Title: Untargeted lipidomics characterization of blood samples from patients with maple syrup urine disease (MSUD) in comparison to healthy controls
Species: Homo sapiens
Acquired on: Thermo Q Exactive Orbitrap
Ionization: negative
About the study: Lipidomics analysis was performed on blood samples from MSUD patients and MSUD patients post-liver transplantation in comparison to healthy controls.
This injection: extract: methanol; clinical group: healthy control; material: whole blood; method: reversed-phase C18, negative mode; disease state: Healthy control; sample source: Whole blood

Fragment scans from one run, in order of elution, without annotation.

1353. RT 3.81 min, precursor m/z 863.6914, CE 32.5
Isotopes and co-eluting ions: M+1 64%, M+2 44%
strong (>30%): 192.9264 253.8919 284.7624 407.4810 430.9471 722.5262

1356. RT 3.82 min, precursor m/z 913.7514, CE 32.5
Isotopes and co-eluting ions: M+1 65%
strong (>30%): 69.0955 272.0626 321.6508 629.7289 874.6506

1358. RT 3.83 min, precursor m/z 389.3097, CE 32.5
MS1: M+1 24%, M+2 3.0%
strong (>30%): 59.0123

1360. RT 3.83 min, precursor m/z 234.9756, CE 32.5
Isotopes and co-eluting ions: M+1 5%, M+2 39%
strong (>30%): 59.0123
medium (5-30%): 207.9516

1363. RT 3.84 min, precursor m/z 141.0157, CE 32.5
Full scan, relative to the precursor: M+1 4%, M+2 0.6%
strong (>30%): 59.0123

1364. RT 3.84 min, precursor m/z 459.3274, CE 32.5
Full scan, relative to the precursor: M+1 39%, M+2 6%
strong (>30%): 459.3272
weak (<5%): 50.9036 51.0373 92.1272 135.0924

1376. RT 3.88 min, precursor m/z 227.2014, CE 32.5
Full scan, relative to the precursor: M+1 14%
strong (>30%): 227.2012
weak (<5%): 59.9969

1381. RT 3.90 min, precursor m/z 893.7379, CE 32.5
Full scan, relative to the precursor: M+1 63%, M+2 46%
strong (>30%): 71.2557 85.7797 149.2223 153.5297 212.5601 372.0294 498.7540

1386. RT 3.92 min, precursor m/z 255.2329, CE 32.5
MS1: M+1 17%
strong (>30%): 255.2327

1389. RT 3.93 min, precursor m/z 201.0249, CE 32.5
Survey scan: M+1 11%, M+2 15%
strong (>30%): 59.0123
medium (5-30%): 87.0072 157.0344 201.0247

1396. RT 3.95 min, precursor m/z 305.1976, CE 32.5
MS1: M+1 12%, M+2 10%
strong (>30%): 59.0123 141.0155 219.0871 289.1661 305.1970
medium (5-30%): 163.0785
weak (<5%): 201.1270

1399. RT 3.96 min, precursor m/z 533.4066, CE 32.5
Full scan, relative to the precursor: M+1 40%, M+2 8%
strong (>30%): 59.0123 473.3850
medium (5-30%): 219.0867 387.2771 457.3521

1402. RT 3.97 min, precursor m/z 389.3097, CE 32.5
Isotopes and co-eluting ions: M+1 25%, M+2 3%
strong (>30%): 59.0123

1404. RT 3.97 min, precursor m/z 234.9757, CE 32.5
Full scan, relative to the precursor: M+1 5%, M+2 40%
strong (>30%): 59.0123
medium (5-30%): 207.9512

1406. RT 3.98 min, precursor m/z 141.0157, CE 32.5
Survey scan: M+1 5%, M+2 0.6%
strong (>30%): 59.0123

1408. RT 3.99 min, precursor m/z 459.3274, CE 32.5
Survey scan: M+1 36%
strong (>30%): 459.3269
weak (<5%): 51.0353 51.0373 231.1103

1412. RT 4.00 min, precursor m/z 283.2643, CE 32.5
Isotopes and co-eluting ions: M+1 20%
strong (>30%): 283.2641
weak (<5%): 283.1381

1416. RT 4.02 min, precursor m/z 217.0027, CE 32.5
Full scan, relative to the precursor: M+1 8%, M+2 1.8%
strong (>30%): 59.0122 174.9916
medium (5-30%): 61.9867 170.8870 217.0023

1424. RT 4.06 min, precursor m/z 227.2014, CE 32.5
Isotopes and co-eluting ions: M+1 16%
strong (>30%): 227.2011
weak (<5%): 97.0649 168.1668 223.0791

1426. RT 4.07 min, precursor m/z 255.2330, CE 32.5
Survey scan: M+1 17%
strong (>30%): 255.2327
weak (<5%): 255.2878

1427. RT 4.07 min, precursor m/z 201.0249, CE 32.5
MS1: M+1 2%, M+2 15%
strong (>30%): 59.0123
medium (5-30%): 87.0073 157.0345 201.0246

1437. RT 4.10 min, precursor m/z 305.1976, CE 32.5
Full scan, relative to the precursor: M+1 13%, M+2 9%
strong (>30%): 219.0872 289.1658 305.1978
medium (5-30%): 59.0122 141.0155 163.0784 203.0558 250.1849
weak (<5%): 56.0169 65.0254 119.9868

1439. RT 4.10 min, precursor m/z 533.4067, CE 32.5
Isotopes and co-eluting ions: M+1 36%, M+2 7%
strong (>30%): 59.0123 473.3853
medium (5-30%): 219.0878 387.2770 457.3510

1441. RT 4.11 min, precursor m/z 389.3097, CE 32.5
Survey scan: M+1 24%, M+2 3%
strong (>30%): 59.0122

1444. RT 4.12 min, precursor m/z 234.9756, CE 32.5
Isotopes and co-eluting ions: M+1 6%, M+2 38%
strong (>30%): 59.0123
medium (5-30%): 207.9519

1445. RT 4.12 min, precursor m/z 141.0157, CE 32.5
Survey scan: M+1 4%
strong (>30%): 59.0123

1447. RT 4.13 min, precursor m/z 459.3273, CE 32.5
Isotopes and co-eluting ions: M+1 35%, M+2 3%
strong (>30%): 459.3273
weak (<5%): 50.9340 51.0353 51.0373 69.0319 132.1493 233.8761

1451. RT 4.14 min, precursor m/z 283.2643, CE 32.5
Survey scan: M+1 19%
strong (>30%): 283.2641
weak (<5%): 283.1381 283.1972

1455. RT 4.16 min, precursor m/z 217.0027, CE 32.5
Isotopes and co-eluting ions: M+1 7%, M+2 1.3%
strong (>30%): 59.0123 174.9915
medium (5-30%): 61.9868 170.8865 217.0027

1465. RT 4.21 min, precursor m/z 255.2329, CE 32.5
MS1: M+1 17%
strong (>30%): 255.2327
weak (<5%): 255.1763
